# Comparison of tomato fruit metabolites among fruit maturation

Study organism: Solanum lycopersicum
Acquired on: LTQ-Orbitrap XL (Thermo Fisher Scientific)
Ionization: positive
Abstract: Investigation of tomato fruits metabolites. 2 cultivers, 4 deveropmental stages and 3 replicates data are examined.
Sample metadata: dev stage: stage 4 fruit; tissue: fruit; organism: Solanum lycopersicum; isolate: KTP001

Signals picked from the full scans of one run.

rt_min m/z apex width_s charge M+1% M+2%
17.65 235.187 4.0e4 7 - - -
17.68 730.219 6.0e4 12 1 42 -
17.68 551.139 5.9e4 9 - - -
17.71 312.123 2.2e5 12 1 16 -
17.74 535.202 5.5e4 10 1 30 -
17.83 641.171 6.4e4 11 1 30 -
17.83 317.066 5.8e4 11 - - -
17.86 578.229 4.8e4 9 - - -
17.89 327.098 6.3e4 12 - - -
17.92 382.171 7.1e4 14 - - -
17.95 476.191 5.4e5 12 1 22 -
17.95 314.139 3.4e5 12 1 16 -
17.95 327.093 7.7e4 11 - - -
18.00 727.208 6.9e4 11 1 34 -
18.00 179.107 4.2e4 25 - - -
18.03 663.192 7.4e4 11 1 28 -
18.03 842.272 5.7e4 11 1 35 -
18.09 718.313 4.2e4 9 - - -
18.12 171.149 4.4e5 55 - - -
18.12 490.228 6.2e4 11 - - -
18.12 578.051 4.0e4 28 - - -
18.15 592.224 2.1e5 12 1 33 -
18.15 320.186 6.1e4 11 - - -
18.15 411.113 4.9e4 11 - - -
18.15 807.356 4.3e4 9 1 44 -
18.18 578.015 4.4e4 9 - - -
18.24 578.239 4.0e4 21 - - -
18.27 269.138 5.0e4 12 - - -
18.33 542.217 6.7e4 11 - - -
18.33 410.144 6.0e4 12 - - -
18.33 578.084 5.0e4 21 - - -
18.36 327.075 6.3e4 18 - - -
18.36 577.955 5.6e4 16 - - -
18.42 448.211 2.1e5 12 1 16 -
18.45 211.133 6.6e4 18 - - -
18.45 371.206 6.0e4 12 - - -
18.45 209.154 5.8e4 12 - - -
18.48 577.991 4.6e4 44 - - -
18.51 569.187 2.6e5 12 1 33 -
18.51 533.165 5.0e4 11 - - -
18.53 235.184 5.7e4 5 - - -
18.53 551.176 5.2e4 12 - - -
18.53 235.176 4.9e4 14 - - -
18.56 327.098 6.1e4 9 - - -
18.56 472.175 4.2e4 14 - - -
18.62 698.302 8.7e4 12 1 38 -
18.65 306.191 6.2e4 12 - - -
18.65 199.302 4.0e4 26 - - -
18.68 517.134 1.6e5 11 1 31 -
18.68 499.123 1.5e5 11 1 23 -
18.71 327.083 5.5e4 14 - - -
18.74 1003.403 1.3e5 11 1 60 16
18.74 454.228 5.7e4 14 - - -
18.77 578.237 4.9e4 12 - - -
18.80 435.128 4.2e5 11 1 24 -
18.80 273.076 3.1e5 12 1 17 -
18.80 289.071 7.6e4 12 - - -
18.80 240.069 5.8e4 16 - - -
18.80 327.078 5.2e4 12 - - -
18.83 199.310 5.7e4 7 - - -
18.83 420.259 5.2e4 18 - - -
18.83 808.340 4.3e4 9 - - -
18.86 578.188 4.3e4 16 - - -
18.89 199.308 7.1e4 44 - - -
18.89 578.355 4.5e4 9 - - -
18.92 772.448 2.1e5 12 1 37 12
18.92 623.315 1.3e5 12 2 57 -
18.92 680.276 5.8e4 10 - - -
18.92 327.098 4.7e4 12 - - -
18.94 610.395 5.7e4 11 1 40 -
18.97 614.310 8.5e4 9 2 49 -
18.97 754.437 7.3e4 11 1 61 -
19.00 644.320 1.6e5 13 2 69 -
19.00 325.113 1.2e5 12 1 14 -
19.00 201.149 6.3e4 14 - - -
19.00 195.123 4.4e4 28 - - -
19.03 814.459 3.9e5 9 1 49 10
19.03 457.155 1.1e5 11 - - -
19.03 652.406 8.7e4 11 1 39 -
19.09 420.223 4.1e4 16 - - -
19.12 568.239 1.5e5 11 1 34 -
19.12 343.102 1.4e5 12 1 19 -
19.12 327.087 7.0e4 12 - - -
19.15 841.351 1.9e5 11 1 38 -
19.15 209.117 6.7e4 14 - - -
19.15 578.079 4.6e4 16 - - -
19.15 241.143 4.0e4 41 - - -
19.18 163.039 4.6e4 23 - - -
19.18 551.103 4.3e4 11 - - -
19.21 327.082 5.2e4 14 - - -
19.24 632.320 3.6e5 11 2 57 -
19.24 772.448 5.4e4 13 1 51 -
19.27 790.459 4.6e5 11 1 46 15
19.27 295.102 2.3e5 11 1 14 -
19.27 628.406 1.2e5 11 1 36 -
19.27 457.155 1.1e5 9 - - -
19.27 273.076 5.3e4 14 - - -
19.27 163.060 5.3e4 32 - - -
19.27 209.154 5.1e4 14 - - -
19.30 318.227 4.6e4 85 - - -
